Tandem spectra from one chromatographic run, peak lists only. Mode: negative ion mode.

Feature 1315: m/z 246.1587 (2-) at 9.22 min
      m/z      相対強度
 108.0399        40
 122.0238        70
 123.0274        61
 137.0349       980
 138.0388       999
 139.0450        99
 151.0228        47
 153.0519       420
 154.0560       408
 155.0732        91
 202.1526       166
 203.1582       291
 227.1473        43
 228.1535        53

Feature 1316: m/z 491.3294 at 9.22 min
      m/z      相対強度
  63.0256        31
 137.0346       107
 153.0516        56
 160.9087        30
 245.1607       999

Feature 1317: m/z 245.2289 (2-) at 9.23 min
      m/z      相対強度
 107.0366        50
 122.0239        65
 137.0348       999
 138.0411        91
 150.0188        48
 153.0519       413
 154.0695        69
 178.0251        39
 201.1483        51
 202.1548       110

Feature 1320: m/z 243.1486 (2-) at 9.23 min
      m/z      相対強度
 107.0365        13
 122.0237        17
 137.0348       280
 138.0409        25
 150.0190        11
 153.0518       103
 154.0692        12
 178.0251        16
 182.1620        17
 199.1360        13
 200.1419        38
 226.1532        17
 243.1482       999

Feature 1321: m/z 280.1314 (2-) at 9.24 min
      m/z      相対強度
 137.0345        85
 153.0519        51
 244.1544       999

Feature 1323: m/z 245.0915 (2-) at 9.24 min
      m/z      相対強度
 107.0365        46
 122.0239        62
 137.0348       999
 138.0409       102
 150.0190        48
 153.0520       389
 154.0697        65
 178.0251        41
 201.1475        66
 202.1543       131

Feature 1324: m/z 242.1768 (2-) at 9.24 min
      m/z      相対強度
  73.6709        11
  73.7600        11
  80.7763        11
 114.0004        11
 120.7846        11
 137.0345       118
 153.0516        41
 181.1591       266
 222.8295        12
 224.1654        54
 225.1496       342
 238.7792        11
 242.1758       999

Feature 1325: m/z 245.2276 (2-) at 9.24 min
      m/z      相対強度
 107.0362        58
 122.0236        74
 137.0348       999
 138.0409        99
 153.0519       431
 154.0702        67
 178.0253        45
 201.1487        68
 202.1543       132

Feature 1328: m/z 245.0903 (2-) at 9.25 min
      m/z      相対強度
 107.0364        43
 122.0237        68
 137.0347       999
 138.0408        98
 150.0186        52
 153.0520       441
 154.0694        75
 178.0253        41
 201.1478        77
 202.1544       146
 227.1496        31

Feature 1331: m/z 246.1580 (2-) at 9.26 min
      m/z      相対強度
 107.0366        58
 122.0239        91
 123.0271        76
 137.0348       918
 138.0387       999
 139.0445        97
 153.0519       356
 154.0560       408
 154.0686        68
 155.0729        63
 179.0280        57
 202.1516       147
 203.1582       196
 228.1522        70

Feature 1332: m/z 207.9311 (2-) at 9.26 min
      m/z      相対強度
  87.9243       841
  88.9320        72
  95.6639        40
 101.9396        52
 103.9193       999
 104.2438        45
 104.9270       120
 105.9343        82
 106.9422        80
 118.9430       103
 122.1773        43
 123.9450       102
 179.9359       252
 219.2671        43

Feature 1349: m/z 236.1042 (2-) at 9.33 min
      m/z      相対強度
 106.0286         9
 107.0362        11
 122.0240        20
 137.0347       314
 150.0183        10
 151.0504        33
 152.0459       179
 178.0245        16
 193.0983        51
 218.0930        12
 236.1041       999

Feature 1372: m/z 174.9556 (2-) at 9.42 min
      m/z      相対強度
 116.9275        46
 118.9653       201
 146.9604       999
 174.9555       115

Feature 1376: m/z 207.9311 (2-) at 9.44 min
      m/z      相対強度
  56.1161        42
  70.1572        43
  72.8884        40
  87.9243       815
  88.9319       100
 103.9192       999
 104.9267       161
 105.9347        75
 106.9423        70
 118.9422        62
 123.9454        90
 145.9296        64
 179.9362       259
 221.4226        39

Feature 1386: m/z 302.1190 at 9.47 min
      m/z      相対強度
  61.9872       999

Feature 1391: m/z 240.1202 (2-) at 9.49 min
      m/z      相対強度
  71.0682        56
 108.0399        61
 122.0237        60
 123.0276        75
 137.0348       942
 138.0386       999
 151.0497        55
 152.0448       479
 153.0498       610
 165.0615        53
 193.1248        61
 196.1169        71
 197.1201       665
 222.1156       107

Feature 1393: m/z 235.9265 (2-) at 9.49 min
      m/z      相対強度
  87.9243       553
  88.9320       266
  90.9478        90
 101.9399       161
 102.9478       322
 103.9191       999
 104.9269        60
 106.9426       114
 137.0349        95
 145.9301       268
 146.9376       391
 152.0455        35
 164.9299        97
 190.9277        70

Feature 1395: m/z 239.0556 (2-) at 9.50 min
      m/z      相対強度
  71.0682        53
 106.0289        50
 107.0366        41
 122.0242        70
 137.0348       999
 150.0191        42
 151.0506        87
 152.0457       645
 164.0581        36
 178.0257        41
 196.1167       384
 221.1126        71

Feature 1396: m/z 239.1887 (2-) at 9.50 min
      m/z      相対強度
  71.0683        42
 107.0365        30
 122.0240        53
 137.0348       999
 150.0190        34
 151.0507        79
 152.0457       535
 164.0584        43
 178.0248        37
 192.1216        31
 196.1168       337
 221.1121        58

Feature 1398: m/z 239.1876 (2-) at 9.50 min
      m/z      相対強度
  71.0681        41
 106.0286        34
 107.0366        45
 122.0238        47
 137.0348       999
 150.0189        42
 151.0504        83
 152.0458       573
 164.0585        34
 178.0246        39
 196.1168       373
 221.1113        46

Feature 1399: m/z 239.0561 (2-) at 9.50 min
      m/z      相対強度
  71.0683        49
 106.0287        47
 107.0367        58
 122.0246        58
 137.0348       999
 151.0503        84
 152.0458       596
 164.0583        33
 178.0256        45
 196.1167       344
 221.1123        46

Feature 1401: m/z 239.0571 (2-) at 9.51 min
      m/z      相対強度
  71.0683        41
 106.0286        32
 107.0365        42
 122.0239        67
 137.0348       999
 151.0506        83
 152.0458       623
 178.0252        42
 196.1168       365
 221.1123        52

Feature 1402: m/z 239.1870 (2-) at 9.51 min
      m/z      相対強度
  71.0683        44
 106.0288        41
 107.0366        63
 122.0238        48
 137.0348       999
 150.0185        38
 151.0507        67
 152.0458       605
 164.0579        34
 178.0255        34
 196.1168       369
 221.1119        62

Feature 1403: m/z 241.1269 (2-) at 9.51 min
      m/z      相対強度
  71.0683        13
 124.0292         8
 137.0350        78
 138.0388        85
 139.0396       121
 150.7720         7
 152.0455        48
 153.0487        48
 154.0506        79
 196.1165        15
 197.1213        11
 198.1229        68
 223.1171        12
 241.1283       999

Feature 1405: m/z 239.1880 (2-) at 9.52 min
      m/z      相対強度
  71.0683        36
 106.0288        44
 107.0368        36
 122.0237        60
 137.0348       999
 150.0189        35
 151.0506        83
 152.0458       587
 164.0586        31
 178.0262        30
 196.1168       318
 221.1127        45

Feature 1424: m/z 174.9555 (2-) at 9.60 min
      m/z      相対強度
 116.9276        39
 118.9652       186
 146.9603       999
 174.9555       104

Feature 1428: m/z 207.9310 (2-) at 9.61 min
      m/z      相対強度
  58.7090        43
  68.3125        39
  87.9243       712
  88.9324        72
 101.9403        37
 103.9192       999
 104.2424        39
 104.9269       126
 105.9347        78
 106.9428        54
 123.9455       101
 145.9291        39
 166.0614        70
 179.9357       192

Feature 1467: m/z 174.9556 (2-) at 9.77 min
      m/z      相対強度
 116.9278        41
 118.9653       207
 146.9604       999
 174.9555        92

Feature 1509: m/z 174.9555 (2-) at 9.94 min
      m/z      相対強度
 116.9276        39
 118.9652       201
 146.9604       999
 174.9556       111

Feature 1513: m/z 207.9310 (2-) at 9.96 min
      m/z      相対強度
  63.2569        42
  87.9242       797
  88.9320        76
 103.9191       999
 104.9268       109
 105.9347        98
 106.9424        73
 118.9420        52
 123.9453       101
 145.9300        47
 161.9252        45
 166.0607        72
 179.9362       206
 183.0043        42

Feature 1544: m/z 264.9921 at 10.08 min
      m/z      相対強度
  68.9946       544
  96.9590       205
 112.9846       999
 130.9914        75
 264.9886        37

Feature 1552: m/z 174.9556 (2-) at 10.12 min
      m/z      相対強度
 116.9275        41
 118.9653       191
 146.9604       999
 174.9556       109

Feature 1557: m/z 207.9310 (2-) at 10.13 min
      m/z      相対強度
  60.6387        44
  87.9242       877
  88.9318        90
 101.9400        81
 103.9192       999
 104.9268       105
 105.9348       122
 106.9424        76
 118.9427        82
 123.9451        59
 145.9296        62
 161.9944        54
 166.0610        82
 179.9358       235

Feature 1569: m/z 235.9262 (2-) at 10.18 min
      m/z      相対強度
  87.9242       591
  88.9320       233
  90.9476        68
 101.9398       179
 102.9478       344
 103.9192       999
 104.9268        52
 105.9353        71
 106.9427       123
 145.9297       300
 146.9380       427
 164.9304        89
 190.9277       108
 201.4047        38

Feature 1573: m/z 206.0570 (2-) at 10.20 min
      m/z      相対強度
  55.0178       134
  63.3963        15
  78.7885        16
  83.0240       281
  92.0258        81
 104.2352        16
 122.0238       180
 137.0346       122
 158.0478        39
 175.0508       144
 178.2449        19
 179.0460        46
 188.0465       167
 206.0570       999

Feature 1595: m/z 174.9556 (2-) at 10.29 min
      m/z      相対強度
 116.9274        44
 118.9653       196
 146.9604       999
 174.9555        92

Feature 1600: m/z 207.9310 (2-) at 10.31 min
      m/z      相対強度
  75.3134        38
  87.9242       919
  88.9321       115
 103.9191       999
 104.9270       158
 105.9350        86
 106.9420        47
 111.7298        42
 118.9426        91
 123.9455        77
 130.3353        52
 150.8672        41
 166.0617        54
 179.9358       251

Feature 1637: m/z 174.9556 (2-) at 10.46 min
      m/z      相対強度
 116.9275        41
 118.9653       185
 146.9603       999
 174.9554       111

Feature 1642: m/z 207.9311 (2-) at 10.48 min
      m/z      相対強度
  69.9326        53
  87.9243       971
  88.9321        78
 103.9193       999
 104.9268        72
 105.9347       119
 106.9427        62
 108.0441        53
 118.9424        67
 119.8010        56
 123.9454       121
 166.0608        94
 179.9365       251
 195.3761        51

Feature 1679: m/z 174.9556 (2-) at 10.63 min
      m/z      相対強度
 116.9275        47
 118.9652       208
 146.9604       999
 174.9554       100

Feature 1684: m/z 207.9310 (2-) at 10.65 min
      m/z      相対強度
  69.8191        56
  83.1492        53
  87.9243       862
  88.9318        67
 103.9193       999
 104.9273        93
 105.9350       112
 118.9426        73
 123.9451        99
 133.8851        54
 135.1443        52
 152.0216       101
 166.0606        61
 179.9360       252

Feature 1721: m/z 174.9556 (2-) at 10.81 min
      m/z      相対強度
 116.9276        59
 118.9653       193
 146.9604       999
 174.9557        96

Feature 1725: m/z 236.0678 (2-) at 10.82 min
      m/z      相対強度
  92.0257       101
 108.0205        28
 119.0241        24
 122.0236       208
 133.0399        13
 136.0270        97
 137.0345        45
 151.0504        35
 160.0511        13
 163.0140        36
 176.0462        12
 195.0405        34
 204.0408        21
 236.0675       999

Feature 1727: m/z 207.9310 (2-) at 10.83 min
      m/z      相対強度
  75.3238        62
  87.9242       949
  88.9320        79
 101.9399        59
 103.9192       999
 104.9270        85
 105.9347        89
 106.9423        63
 123.9457        82
 133.8740        61
 153.9008        59
 166.0612       119
 178.2309        80
 179.9354       272

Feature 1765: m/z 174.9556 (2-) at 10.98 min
      m/z      相対強度
 116.9274        55
 118.9653       205
 146.9604       999
 174.9556        96

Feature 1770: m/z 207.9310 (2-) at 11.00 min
      m/z      相対強度
  53.6972        51
  70.8858        48
  87.9243       928
  88.9320        87
  90.5376        50
  99.6410        46
 103.9192       999
 104.9270       112
 105.9347       103
 122.4357        55
 123.9451        96
 145.9301        63
 166.0610        59
 179.9355       209

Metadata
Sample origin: Homo sapiens
MS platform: Thermo Q Exactive HF hybrid Orbitrap
This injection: clinical group: no peanut allergy; method: reversed phase C18, negative mode, targeted PRM, derivatized SCFA; material: stool; time: infancy; treatment: control_infant; chromatography: Reversed phase; Acquity BEH C18 (150 x 2mm, 1.7um)
Project: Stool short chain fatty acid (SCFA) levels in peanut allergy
